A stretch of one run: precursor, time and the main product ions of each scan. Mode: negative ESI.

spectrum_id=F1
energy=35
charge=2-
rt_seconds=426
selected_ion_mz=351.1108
96.9595 <7>,
126.0553 <18>,
130.0503 <15>,
195.1130 <4>,
213.1234 <31>,
214.1269 <2>,
236.0706 <5>,
251.0816 <3>,
257.1131 <6>,
261.0656 <3>,
278.0684 <10>,
279.0760 <100>,
280.0793 <11>,
351.1094 <17>,
445.1063 <24>,
446.1098 <4>

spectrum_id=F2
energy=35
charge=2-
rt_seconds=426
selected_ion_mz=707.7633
127.0508 <3>,
137.0715 <3>,
167.0456 <3>,
184.0721 <3>,
265.1297 <19>,
283.1401 <29>,
297.0851 <3>,
397.1830 <13>,
444.1533 <3>,
572.2112 <3>,
607.2513 <3>,
609.2260 <3>,
629.2326 <10>,
630.2352 <3>,
659.2431 <3>,
698.7560 <19>,
699.2567 <17>,
707.7607 <100>

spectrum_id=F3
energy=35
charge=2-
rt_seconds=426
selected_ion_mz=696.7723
127.0510 <10>,
137.0717 <9>,
167.0458 <10>,
184.0723 <13>,
265.1299 <38>,
266.1331 <16>,
283.1403 <60>,
284.1434 <24>,
397.1833 <20>,
398.1859 <13>,
607.2512 <14>,
608.2540 <20>,
609.2562 <12>,
679.7629 <8>,
688.7683 <63>,
689.2677 <27>,
698.2739 <100>,
698.7751 <25>

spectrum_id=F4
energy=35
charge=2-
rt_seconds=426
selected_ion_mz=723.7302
137.0716 <4>,
167.0455 <3>,
184.0721 <5>,
265.1297 <20>,
266.1327 <3>,
283.1400 <30>,
284.1434 <3>,
397.1829 <10>,
643.6993 <4>,
644.2023 <4>,
661.1695 <5>,
701.2300 <7>,
701.7313 <5>,
702.2345 <3>,
714.2186 <6>,
714.7224 <10>,
715.2219 <8>,
723.7275 <100>

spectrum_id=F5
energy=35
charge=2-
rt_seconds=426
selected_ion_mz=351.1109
96.9595 <7>,
126.0554 <18>,
130.0503 <14>,
195.1130 <3>,
213.1235 <32>,
214.1268 <4>,
236.0706 <4>,
251.0815 <4>,
257.1131 <6>,
261.0656 <3>,
278.0684 <11>,
279.0761 <100>,
280.0794 <19>,
351.1094 <13>,
445.1063 <23>,
446.1093 <7>

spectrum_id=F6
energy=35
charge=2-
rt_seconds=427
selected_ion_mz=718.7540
137.0716 <7>,
149.6155 <5>,
149.6257 <5>,
167.0457 <5>,
184.0722 <5>,
265.1297 <36>,
283.1400 <54>,
397.1828 <26>,
629.2320 <6>,
691.7123 <10>,
692.2126 <8>,
700.7177 <23>,
701.2191 <20>,
708.7483 <7>,
709.2479 <8>,
709.7271 <12>,
710.2287 <14>,
718.7511 <100>

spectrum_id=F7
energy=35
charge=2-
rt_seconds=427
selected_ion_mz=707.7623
127.0508 <12>,
137.0715 <13>,
167.0456 <12>,
178.2961 <19>,
184.0721 <16>,
265.1297 <70>,
266.1328 <21>,
283.1400 <100>,
284.1432 <28>,
297.0849 <11>,
397.1830 <38>,
398.1859 <16>,
629.2324 <24>,
630.2346 <23>,
699.2568 <73>,
699.7570 <40>,
700.2561 <12>,
709.2632 <74>

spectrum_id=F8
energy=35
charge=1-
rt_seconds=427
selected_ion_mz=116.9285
73.0290 <6>,
99.9252 <100>,
116.9279 <59>

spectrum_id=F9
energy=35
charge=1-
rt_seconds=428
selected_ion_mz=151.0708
44.9978 <5>,
82.9935 <4>,
86.0508 <42>,
88.0665 <100>,
90.9980 <3>,
96.0962 <3>,
106.0770 <68>,
147.8076 <3>,
151.0702 <8>

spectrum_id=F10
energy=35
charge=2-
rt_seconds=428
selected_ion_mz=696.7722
167.0458 <13>,
178.2984 <100>,
265.1296 <35>,
266.1337 <19>,
283.1398 <44>,
284.1435 <14>,
313.4811 <10>,
325.6217 <10>,
397.1843 <11>,
398.1862 <11>,
408.3419 <11>,
560.9636 <11>,
608.2548 <20>,
689.2665 <52>,
689.7613 <30>,
698.7727 <38>,
699.2670 <15>,
1134.9924 <10>

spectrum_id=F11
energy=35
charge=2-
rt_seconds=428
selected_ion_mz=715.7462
149.5984 <11>,
149.6069 <21>,
149.6167 <34>,
149.6267 <31>,
149.6364 <21>,
149.6443 <12>,
149.6538 <7>,
149.6630 <7>,
178.2933 <7>,
265.1293 <29>,
283.1396 <37>,
397.1831 <10>,
645.1974 <15>,
696.7701 <10>,
697.2696 <33>,
707.2357 <7>,
715.7436 <100>,
889.2679 <9>

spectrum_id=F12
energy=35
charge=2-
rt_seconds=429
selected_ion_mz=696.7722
127.0510 <15>,
137.0717 <14>,
167.0458 <15>,
184.0723 <15>,
265.1299 <66>,
266.1330 <18>,
283.1402 <96>,
284.1434 <30>,
397.1830 <15>,
607.2510 <21>,
608.2537 <22>,
637.2612 <11>,
638.2646 <13>,
679.7540 <17>,
688.7599 <100>,
689.2608 <41>,
689.7610 <14>,
698.7678 <39>

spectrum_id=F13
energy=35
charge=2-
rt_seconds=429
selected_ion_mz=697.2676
127.0509 <5>,
128.0349 <4>,
137.0717 <5>,
167.0458 <6>,
184.0723 <6>,
265.1299 <28>,
283.1402 <43>,
284.1436 <4>,
331.1407 <5>,
380.1565 <5>,
397.1833 <9>,
607.2514 <16>,
608.2538 <5>,
637.2617 <9>,
687.7653 <7>,
688.2587 <31>,
688.7599 <21>,
697.2645 <100>

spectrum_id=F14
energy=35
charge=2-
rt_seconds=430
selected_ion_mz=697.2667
127.0508 <14>,
137.0715 <12>,
167.0457 <13>,
178.2936 <16>,
184.0720 <14>,
265.1295 <59>,
266.1328 <14>,
283.1399 <93>,
284.1432 <29>,
380.1561 <12>,
607.2510 <22>,
608.2530 <22>,
638.2635 <14>,
679.7536 <15>,
688.7588 <100>,
689.2594 <33>,
689.7604 <11>,
698.7667 <36>

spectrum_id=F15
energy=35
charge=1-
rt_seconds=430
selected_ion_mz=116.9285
73.0290 <6>,
99.9252 <100>,
116.9279 <53>

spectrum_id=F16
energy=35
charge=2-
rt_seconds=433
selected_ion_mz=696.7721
127.0507 <5>,
137.0713 <8>,
149.6004 <6>,
149.6093 <12>,
149.6190 <17>,
149.6288 <12>,
149.6380 <7>,
167.0453 <6>,
184.0720 <10>,
265.1294 <32>,
283.1398 <42>,
331.1401 <5>,
397.1825 <15>,
607.2509 <22>,
637.2576 <10>,
687.7646 <18>,
688.2603 <28>,
696.7699 <100>

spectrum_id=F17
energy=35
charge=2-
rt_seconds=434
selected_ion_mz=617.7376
127.0510 <5>,
128.0350 <4>,
137.0717 <3>,
164.0713 <5>,
166.0618 <3>,
167.0460 <4>,
178.2964 <8>,
184.0723 <6>,
265.1298 <17>,
283.1401 <30>,
397.1831 <10>,
479.1925 <13>,
608.2352 <3>,
608.7305 <21>,
609.2281 <7>,
617.7352 <100>,
723.2604 <5>,
820.2757 <3>

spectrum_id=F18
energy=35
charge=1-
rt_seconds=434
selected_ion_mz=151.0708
44.9978 <5>,
61.9255 <3>,
86.0508 <39>,
88.0664 <100>,
106.0769 <67>,
107.0495 <4>,
151.0701 <9>

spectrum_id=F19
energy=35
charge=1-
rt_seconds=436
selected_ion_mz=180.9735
44.9977 <100>,
49.0035 <30>,
66.9985 <5>,
68.9953 <17>,
90.9037 <6>,
92.9194 <19>,
92.9932 <43>,
94.9935 <2>,
104.9950 <2>,
112.9849 <5>,
132.9901 <3>,
136.9829 <19>

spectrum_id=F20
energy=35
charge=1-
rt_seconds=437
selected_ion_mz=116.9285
73.0290 <5>,
99.9251 <100>,
116.9278 <56>

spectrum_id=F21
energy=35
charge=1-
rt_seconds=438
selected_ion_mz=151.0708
44.9976 <3>,
86.0508 <37>,
88.0664 <100>,
92.0264 <5>,
93.0340 <8>,
106.0769 <58>,
107.0496 <5>,
151.0700 <12>

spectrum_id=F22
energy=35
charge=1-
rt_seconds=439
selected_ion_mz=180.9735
44.9977 <100>,
49.0035 <27>,
66.9986 <2>,
68.9953 <11>,
90.9039 <4>,
92.9194 <17>,
92.9932 <41>,
104.9952 <3>,
112.9851 <6>,
132.9902 <2>,
136.9091 <2>,
136.9828 <21>

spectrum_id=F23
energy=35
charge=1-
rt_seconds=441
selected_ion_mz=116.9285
73.0290 <6>,
99.9252 <100>,
116.9278 <58>

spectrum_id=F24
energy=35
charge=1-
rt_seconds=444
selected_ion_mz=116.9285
73.0290 <6>,
99.9252 <100>,
116.9279 <58>

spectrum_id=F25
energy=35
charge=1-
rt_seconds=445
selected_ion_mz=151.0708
41.0535 <3>,
44.9978 <3>,
85.8925 <3>,
86.0508 <41>,
88.0665 <100>,
93.0340 <5>,
100.9071 <3>,
106.0770 <72>,
143.0954 <3>,
148.9298 <3>,
151.0699 <10>

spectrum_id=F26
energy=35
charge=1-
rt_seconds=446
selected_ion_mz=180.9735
44.9977 <100>,
49.0035 <27>,
66.9986 <4>,
68.9953 <11>,
90.9039 <3>,
92.9194 <14>,
92.9932 <40>,
94.9934 <3>,
112.9851 <4>,
136.9829 <21>

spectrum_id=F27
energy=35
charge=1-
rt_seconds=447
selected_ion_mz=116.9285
73.0290 <6>,
99.9252 <100>,
116.9279 <58>

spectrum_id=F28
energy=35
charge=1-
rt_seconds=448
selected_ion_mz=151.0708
57.0341 <3>,
86.0508 <39>,
88.0665 <100>,
96.0212 <6>,
106.0770 <74>,
116.1453 <3>,
151.0706 <6>

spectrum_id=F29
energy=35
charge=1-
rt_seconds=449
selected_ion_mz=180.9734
44.9977 <100>,
49.0035 <29>,
66.9985 <5>,
68.9953 <14>,
90.9040 <3>,
92.9194 <21>,
92.9932 <39>,
94.9933 <3>,
96.9595 <5>,
104.9952 <2>,
112.9850 <5>,
132.9900 <2>,
136.9829 <18>

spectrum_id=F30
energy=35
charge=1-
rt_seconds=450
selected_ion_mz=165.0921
44.9977 <82>,
66.9985 <81>,
70.9935 <28>,
78.9585 <83>,
78.9984 <85>,
94.9934 <60>,
96.9693 <45>,
108.9368 <58>,
116.9950 <100>,
121.0292 <53>,
136.9314 <60>,
144.9901 <45>

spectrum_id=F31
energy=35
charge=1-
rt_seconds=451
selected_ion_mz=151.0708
44.9978 <6>,
54.9985 <3>,
75.0937 <3>,
86.0508 <36>,
88.0665 <100>,
90.9985 <3>,
106.0769 <63>,
133.8746 <3>,
151.0702 <7>

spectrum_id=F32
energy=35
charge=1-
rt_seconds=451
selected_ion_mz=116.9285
73.0290 <6>,
99.9252 <100>,
116.9279 <58>

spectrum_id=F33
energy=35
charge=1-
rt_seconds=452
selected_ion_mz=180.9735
44.9977 <100>,
49.0035 <30>,
66.9985 <5>,
68.9953 <15>,
90.9038 <3>,
92.9194 <16>,
92.9932 <46>,
94.9934 <3>,
104.9952 <3>,
112.9850 <5>,
132.9901 <2>,
136.9829 <20>,
140.9951 <2>

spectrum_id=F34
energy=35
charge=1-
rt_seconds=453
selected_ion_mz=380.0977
157.0410 <100>

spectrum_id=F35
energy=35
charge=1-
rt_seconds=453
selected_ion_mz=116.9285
42.9166 <3>,
56.9051 <3>,
71.0499 <4>,
73.0290 <14>,
100.9254 <100>

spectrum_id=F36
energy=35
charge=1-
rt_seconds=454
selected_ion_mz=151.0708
44.9978 <3>,
86.0509 <37>,
88.0665 <100>,
90.9984 <4>,
93.0337 <4>,
106.0770 <70>,
151.0701 <8>

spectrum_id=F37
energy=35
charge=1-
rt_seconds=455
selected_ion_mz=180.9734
44.9977 <100>,
49.0035 <29>,
65.0028 <2>,
66.9987 <3>,
68.9953 <18>,
90.9038 <3>,
92.9194 <19>,
92.9932 <40>,
94.9933 <3>,
104.9951 <2>,
112.9850 <5>,
132.9898 <3>,
136.9829 <14>

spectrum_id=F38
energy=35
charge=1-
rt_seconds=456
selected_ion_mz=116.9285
73.0290 <5>,
99.9252 <100>,
116.9279 <58>

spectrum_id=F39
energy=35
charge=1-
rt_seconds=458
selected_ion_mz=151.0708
44.9571 <3>,
54.9986 <4>,
58.0792 <3>,
63.0590 <4>,
75.0048 <7>,
86.0508 <40>,
88.0665 <100>,
90.9984 <5>,
102.9996 <6>,
106.0769 <76>,
111.0046 <3>,
134.9082 <3>,
151.0699 <11>

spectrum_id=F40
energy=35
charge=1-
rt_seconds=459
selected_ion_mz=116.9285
41.0027 <2>,
71.0498 <3>,
73.0290 <12>,
100.9253 <100>

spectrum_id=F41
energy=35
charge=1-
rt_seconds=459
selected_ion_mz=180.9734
44.9977 <100>,
49.0035 <27>,
66.9986 <3>,
68.9953 <19>,
90.9039 <3>,
92.9194 <16>,
92.9932 <40>,
94.9934 <3>,
96.9595 <3>,
104.9953 <3>,
112.9851 <5>,
132.9902 <3>,
136.9829 <17>

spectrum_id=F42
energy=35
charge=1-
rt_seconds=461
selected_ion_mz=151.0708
44.9979 <3>,
73.9707 <3>,
75.0048 <6>,
86.0509 <39>,
87.0049 <5>,
88.0665 <100>,
90.9986 <4>,
106.0770 <73>,
127.9492 <3>,
130.9944 <4>,
151.0700 <12>

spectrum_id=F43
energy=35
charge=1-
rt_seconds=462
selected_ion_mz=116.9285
73.0290 <5>,
99.9252 <100>,
116.9279 <58>

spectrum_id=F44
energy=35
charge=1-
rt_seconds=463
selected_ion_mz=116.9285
71.0498 <3>,
73.0290 <9>,
100.9254 <100>

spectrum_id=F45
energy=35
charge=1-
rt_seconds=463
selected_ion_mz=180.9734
44.9977 <100>,
46.9880 <2>,
49.0035 <26>,
66.9985 <4>,
68.9953 <22>,
90.9039 <3>,
92.9194 <18>,
92.9932 <44>,
94.9934 <4>,
104.9953 <3>,
112.9852 <3>,
132.9900 <5>,
136.9830 <17>

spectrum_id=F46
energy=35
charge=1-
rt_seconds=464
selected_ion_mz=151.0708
46.0657 <3>,
78.0303 <4>,
81.9021 <3>,
82.9934 <3>,
86.0508 <36>,
88.0665 <100>,
90.9987 <4>,
93.9118 <3>,
102.9998 <4>,
106.0769 <65>,
111.0045 <3>,
116.0258 <3>,
151.0700 <8>

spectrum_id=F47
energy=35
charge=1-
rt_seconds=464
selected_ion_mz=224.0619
79.9570 <4>,
89.9165 <4>,
91.9118 <3>,
96.9595 <100>,
224.0611 <2>

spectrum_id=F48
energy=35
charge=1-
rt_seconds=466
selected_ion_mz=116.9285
73.0290 <5>,
99.9252 <100>,
116.9279 <56>

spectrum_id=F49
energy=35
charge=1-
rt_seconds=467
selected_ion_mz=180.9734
44.9977 <100>,
49.0035 <24>,
66.9985 <4>,
68.9953 <20>,
90.9038 <5>,
92.9195 <17>,
92.9932 <38>,
94.9935 <3>,
104.9953 <3>,
112.9849 <7>,
132.9900 <5>,
136.9829 <22>

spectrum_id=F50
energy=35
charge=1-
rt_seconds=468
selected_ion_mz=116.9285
66.9039 <2>,
71.0498 <4>,
73.0290 <10>,
79.0565 <2>,
79.8793 <2>,
93.9686 <2>,
100.9253 <100>,
106.8646 <2>

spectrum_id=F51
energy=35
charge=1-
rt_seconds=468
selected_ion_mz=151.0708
54.9985 <5>,
75.0047 <6>,
82.9935 <3>,
86.0508 <43>,
88.0665 <100>,
90.9985 <5>,
106.0770 <66>,
107.0498 <5>,
116.9364 <4>,
151.0700 <11>

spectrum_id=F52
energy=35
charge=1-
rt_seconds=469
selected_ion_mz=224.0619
79.9570 <5>,
89.9164 <2>,
91.9117 <3>,
96.9595 <100>,
224.0610 <3>

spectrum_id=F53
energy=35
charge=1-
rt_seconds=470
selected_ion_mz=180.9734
44.9977 <100>,
49.0035 <28>,
66.9985 <4>,
68.9953 <20>,
90.9039 <3>,
92.9194 <16>,
92.9932 <48>,
94.9934 <4>,
104.9954 <3>,
112.9849 <6>,
132.9898 <3>,
136.9828 <21>,
180.9729 <3>

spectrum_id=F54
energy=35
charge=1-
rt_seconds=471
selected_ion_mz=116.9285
73.0290 <5>,
99.9252 <100>,
116.9279 <56>

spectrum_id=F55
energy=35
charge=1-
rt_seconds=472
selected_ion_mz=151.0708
44.9979 <3>,
86.0508 <48>,
88.0665 <100>,
88.9274 <3>,
90.9985 <5>,
98.8698 <3>,
102.9997 <3>,
106.0770 <79>,
107.0499 <7>,
151.0699 <8>

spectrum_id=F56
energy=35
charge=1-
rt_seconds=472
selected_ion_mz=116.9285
50.0716 <3>,
53.0658 <3>,
55.0780 <3>,
71.0499 <3>,
73.0289 <8>,
83.0759 <3>,
100.9254 <100>,
106.9582 <3>,
107.0940 <3>

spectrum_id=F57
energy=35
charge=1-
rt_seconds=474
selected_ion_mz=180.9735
44.9977 <100>,
49.0035 <28>,
65.0029 <3>,
66.9985 <4>,
68.9953 <21>,
73.0080 <3>,
90.9039 <3>,
92.9194 <11>,
92.9932 <42>,
94.9934 <4>,
104.9952 <5>,
112.9851 <5>,
132.9902 <3>,
136.9828 <20>

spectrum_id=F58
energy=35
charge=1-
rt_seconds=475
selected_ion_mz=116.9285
73.0290 <4>,
99.9252 <100>,
116.9278 <61>

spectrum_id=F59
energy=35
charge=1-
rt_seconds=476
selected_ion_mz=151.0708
47.0535 <3>,
54.9985 <4>,
57.0875 <3>,
86.0508 <37>,
88.0664 <100>,
90.9985 <4>,
93.0342 <3>,
102.9994 <4>,
106.0769 <73>,
151.0700 <8>

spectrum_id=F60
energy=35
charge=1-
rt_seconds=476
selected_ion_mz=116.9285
40.9892 <2>,
71.0498 <4>,
73.0290 <8>,
74.0323 <2>,
100.9253 <100>

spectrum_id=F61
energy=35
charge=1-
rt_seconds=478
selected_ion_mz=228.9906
59.0134 <2>,
68.9953 <14>,
92.9952 <100>,
112.9849 <9>,
140.9950 <3>,
142.9918 <20>,
180.9885 <4>

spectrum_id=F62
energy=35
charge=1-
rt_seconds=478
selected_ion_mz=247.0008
59.0134 <12>,
68.9953 <21>,
78.9585 <10>,
92.9952 <100>,
94.9943 <37>,
96.9595 <5>,
99.0046 <4>,
112.9849 <8>,
113.0013 <14>,
116.9278 <12>,
119.0107 <4>,
128.9954 <4>,
138.9994 <4>,
140.9953 <5>,
144.9913 <5>,
172.9225 <3>,
176.9971 <17>,
178.9918 <7>

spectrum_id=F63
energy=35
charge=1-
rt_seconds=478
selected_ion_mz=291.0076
68.9954 <11>,
77.9877 <8>,
92.9952 <28>,
100.9330 <35>,
116.9951 <100>,
144.9229 <9>,
166.9916 <85>,
176.0237 <8>,
182.9865 <16>,
186.9980 <53>,
202.9933 <7>,
207.0044 <12>,
209.8436 <8>,
231.0337 <7>,
275.9626 <8>

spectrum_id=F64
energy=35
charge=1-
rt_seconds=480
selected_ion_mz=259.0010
57.0342 <4>,
58.9585 <11>,
59.0135 <6>,
62.9884 <4>,
68.9952 <8>,
87.0084 <4>,
92.9954 <4>,
102.9482 <32>,
104.9952 <6>,
116.9951 <4>,
132.9899 <6>,
145.0073 <8>,
146.9378 <11>,
152.9955 <4>,
154.9918 <100>,
174.9979 <51>,
195.0048 <4>,
213.1485 <4>

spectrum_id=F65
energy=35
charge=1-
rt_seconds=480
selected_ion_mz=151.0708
44.9977 <3>,
50.9361 <3>,
54.9986 <8>,
62.0548 <3>,
64.0931 <3>,
75.0047 <11>,
82.9934 <6>,
86.0508 <38>,
88.0665 <100>,
90.9984 <6>,
102.9994 <5>,
106.0770 <65>,
110.0052 <4>,
151.0701 <9>

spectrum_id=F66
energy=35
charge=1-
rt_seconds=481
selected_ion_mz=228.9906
57.9752 <11>,
59.0134 <2>,
68.9953 <10>,
92.9952 <100>,
112.9849 <6>,
116.0499 <3>,
118.9920 <2>,
140.9951 <3>,
142.9918 <14>,
180.9887 <2>,
208.9834 <2>

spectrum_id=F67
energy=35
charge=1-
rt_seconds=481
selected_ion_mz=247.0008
44.9978 <3>,
62.9885 <3>,
68.9953 <23>,
78.9585 <12>,
92.9952 <100>,
94.9944 <29>,
96.9595 <5>,
112.9850 <8>,
113.0014 <20>,
116.9279 <8>,
116.9951 <4>,
119.0109 <3>,
128.9951 <3>,
140.9952 <3>,
176.9972 <16>,
178.9917 <5>

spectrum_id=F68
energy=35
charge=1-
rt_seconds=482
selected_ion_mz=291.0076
54.9480 <7>,
63.9219 <6>,
92.9951 <30>,
100.9330 <32>,
116.9951 <100>,
135.8510 <7>,
166.9918 <79>,
168.8926 <7>,
186.9980 <72>,
193.2205 <7>,
197.7798 <8>,
207.0041 <28>,
261.9666 <9>

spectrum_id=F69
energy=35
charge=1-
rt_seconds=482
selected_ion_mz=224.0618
79.9569 <4>,
96.9595 <100>,
117.9986 <3>,
224.0608 <6>

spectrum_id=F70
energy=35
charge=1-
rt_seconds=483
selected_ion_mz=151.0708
49.0721 <3>,
52.9177 <3>,
54.9986 <5>,
75.0047 <9>,
86.0508 <36>,
87.0048 <4>,
88.0665 <100>,
106.0770 <85>,
107.0496 <5>,
151.0701 <10>

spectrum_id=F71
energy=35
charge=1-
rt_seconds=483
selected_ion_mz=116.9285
73.0290 <4>,
99.9252 <100>,
116.9279 <60>

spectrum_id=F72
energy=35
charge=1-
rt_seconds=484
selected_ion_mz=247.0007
59.9142 <2>,
68.9953 <59>,
73.0082 <2>,
78.9587 <4>,
92.9952 <100>,
94.9944 <10>,
96.9597 <3>,
112.9849 <24>,
113.0013 <16>,
116.9277 <10>,
116.9950 <3>,
119.0103 <3>,
128.9951 <3>,
140.9951 <5>,
156.9670 <2>,
176.9972 <16>,
178.9915 <8>,
198.9987 <3>

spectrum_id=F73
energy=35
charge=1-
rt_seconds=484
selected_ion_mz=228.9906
58.9935 <4>,
59.0134 <3>,
68.9953 <11>,
73.0079 <2>,
92.9952 <100>,
94.9936 <2>,
112.9851 <8>,
116.9952 <3>,
118.9922 <3>,
140.9949 <4>,
142.9919 <12>,
161.0014 <2>,
180.9888 <3>,
208.9832 <5>,
228.9886 <2>

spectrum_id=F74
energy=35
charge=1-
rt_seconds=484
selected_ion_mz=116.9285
42.9453 <3>,
68.0436 <3>,
71.0497 <5>,
73.0291 <10>,
100.9253 <100>

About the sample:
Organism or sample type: Homo sapiens
Mass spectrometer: Thermo Orbitrap Fusion Lumos Tribrid
Preparation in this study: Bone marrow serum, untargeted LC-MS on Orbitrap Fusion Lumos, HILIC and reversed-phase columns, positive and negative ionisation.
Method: reversed-phase negative
Material: bone marrow serum
Treatment: CD19 CAR T cell therapy
Clinical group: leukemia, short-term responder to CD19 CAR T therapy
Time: day 28 after CAR T infusion
Title: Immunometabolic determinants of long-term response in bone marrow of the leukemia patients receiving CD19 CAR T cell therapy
